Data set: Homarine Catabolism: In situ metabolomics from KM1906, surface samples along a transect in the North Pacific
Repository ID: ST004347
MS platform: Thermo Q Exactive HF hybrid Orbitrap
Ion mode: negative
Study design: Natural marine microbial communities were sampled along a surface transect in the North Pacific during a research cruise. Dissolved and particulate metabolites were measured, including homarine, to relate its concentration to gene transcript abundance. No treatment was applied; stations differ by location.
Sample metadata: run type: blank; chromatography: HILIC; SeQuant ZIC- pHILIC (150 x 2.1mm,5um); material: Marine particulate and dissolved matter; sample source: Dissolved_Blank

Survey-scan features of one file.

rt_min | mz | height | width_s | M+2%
15.37 | 122.035 | 3.9e5 | 5 | -
15.37 | 82.040 | 3.8e5 | 4 | -
15.37 | 82.029 | 3.7e5 | 6 | -
15.37 | 95.024 | 3.7e5 | 4 | -
15.37 | 131.036 | 3.7e5 | 8 | -
15.37 | 105.045 | 3.5e5 | 8 | -
15.59 | 214.082 | 4.8e5 | 14 | -
15.64 | 61.018 | 4.0e5 | 14 | -
15.73 | 106.040 | 2.6e6 | 10 | -
15.73 | 109.040 | 8.0e5 | 10 | -
15.73 | 145.051 | 3.6e5 | 6 | -
15.77 | 83.024 | 7.2e5 | 9 | -
15.84 | 61.017 | 4.8e5 | 5 | -
16.02 | 61.018 | 3.5e5 | 8 | -
16.03 | 214.081 | 4.2e5 | 7 | -
16.11 | 61.017 | 6.8e5 | 6 | -
16.13 | 106.040 | 4.5e6 | 16 | -
16.13 | 109.040 | 1.2e6 | 18 | -
16.13 | 107.035 | 1.2e6 | 11 | -
16.13 | 83.024 | 1.1e6 | 10 | -
16.13 | 91.029 | 7.9e5 | 18 | -
16.13 | 145.051 | 6.7e5 | 11 | -
16.13 | 68.013 | 5.6e5 | 10 | -
16.13 | 65.013 | 5.3e5 | 4 | -
16.13 | 136.051 | 5.1e5 | 11 | -
16.13 | 148.051 | 4.1e5 | 14 | -
16.13 | 120.056 | 4.0e5 | 9 | -
16.13 | 122.035 | 3.7e5 | 11 | -
16.13 | 131.035 | 3.6e5 | 7 | -
16.13 | 121.051 | 3.6e5 | 5 | -
16.13 | 82.040 | 3.6e5 | 4 | -
16.13 | 134.035 | 3.5e5 | 11 | -
16.13 | 163.062 | 3.5e5 | 18 | -
16.25 | 92.024 | 3.7e5 | 18 | -
16.30 | 132.056 | 6.8e5 | 19 | -
16.34 | 61.987 | 1.2e6 | 28 | -
16.34 | 80.964 | 6.1e5 | 66 | -
16.41 | 209.009 | 2.1e6 | 11 | -
16.41 | 165.019 | 6.3e5 | 13 | -
16.47 | 145.051 | 5.4e5 | 4 | -
16.47 | 61.017 | 5.1e5 | 5 | -
16.47 | 120.056 | 4.0e5 | 4 | -
16.47 | 130.040 | 3.8e5 | 5 | -
16.55 | 194.906 | 1.6e6 | 116 | -
16.56 | 116.928 | 2.0e6 | 109 | -
16.61 | 61.017 | 5.4e5 | 4 | -
16.67 | 61.987 | 1.2e6 | 18 | -
16.74 | 80.964 | 5.9e5 | 44 | -
16.80 | 132.056 | 6.0e5 | 8 | -
16.81 | 109.040 | 7.8e5 | 28 | -
16.81 | 214.082 | 4.7e5 | 23 | -
16.85 | 61.987 | 1.3e6 | 5 | -
16.88 | 106.040 | 3.7e6 | 13 | -
16.88 | 83.024 | 1.5e6 | 4 | -
16.88 | 68.013 | 5.3e5 | 4 | -
16.88 | 65.013 | 5.0e5 | 4 | -
16.89 | 116.928 | 1.2e6 | 10 | -
16.91 | 61.987 | 1.2e6 | 7 | -
16.94 | 106.040 | 3.9e6 | 5 | -
16.94 | 107.035 | 9.8e5 | 5 | -
16.94 | 132.056 | 7.4e5 | 5 | -
16.94 | 145.051 | 4.6e5 | 5 | -
16.94 | 148.051 | 4.4e5 | 12 | -
16.94 | 136.051 | 3.7e5 | 4 | -
16.94 | 92.024 | 3.6e5 | 5 | -
16.94 | 120.056 | 3.5e5 | 4 | -
16.97 | 61.017 | 4.7e5 | 16 | -
17.10 | 61.987 | 1.3e6 | 10 | -
17.17 | 61.987 | 1.3e6 | 11 | -
17.17 | 80.964 | 5.2e5 | 12 | -
17.25 | 61.001 | 3.6e5 | 28 | -
17.36 | 107.035 | 1.3e6 | 7 | -
17.38 | 80.964 | 7.5e5 | 33 | -
17.38 | 214.080 | 5.7e5 | 197 | -
17.38 | 210.060 | 4.5e5 | 21 | -
17.39 | 61.987 | 1.3e6 | 5 | -
17.39 | 90.970 | 5.0e5 | 149 | -
17.47 | 106.040 | 6.5e6 | 7 | 1
17.47 | 107.035 | 1.9e6 | 7 | -
17.47 | 109.040 | 1.8e6 | 7 | -
17.47 | 132.056 | 1.4e6 | 9 | -
17.47 | 91.029 | 1.1e6 | 4 | -
17.47 | 145.051 | 9.4e5 | 6 | -
17.47 | 136.051 | 6.5e5 | 7 | -
17.47 | 148.051 | 6.4e5 | 9 | -
17.47 | 120.056 | 5.8e5 | 9 | -
17.47 | 92.024 | 5.7e5 | 7 | -
17.47 | 122.035 | 5.2e5 | 6 | -
17.47 | 105.045 | 5.0e5 | 9 | -
17.47 | 131.036 | 5.0e5 | 6 | -
17.47 | 134.035 | 4.9e5 | 7 | -
17.47 | 163.062 | 4.7e5 | 7 | -
17.47 | 118.040 | 4.4e5 | 7 | -
17.47 | 121.051 | 4.4e5 | 7 | -
17.47 | 130.040 | 4.3e5 | 7 | -
17.47 | 171.067 | 4.2e5 | 8 | -
17.47 | 150.067 | 3.9e5 | 7 | -
17.47 | 133.051 | 3.9e5 | 7 | -
17.47 | 110.035 | 3.7e5 | 6 | -
17.47 | 107.024 | 3.6e5 | 9 | -
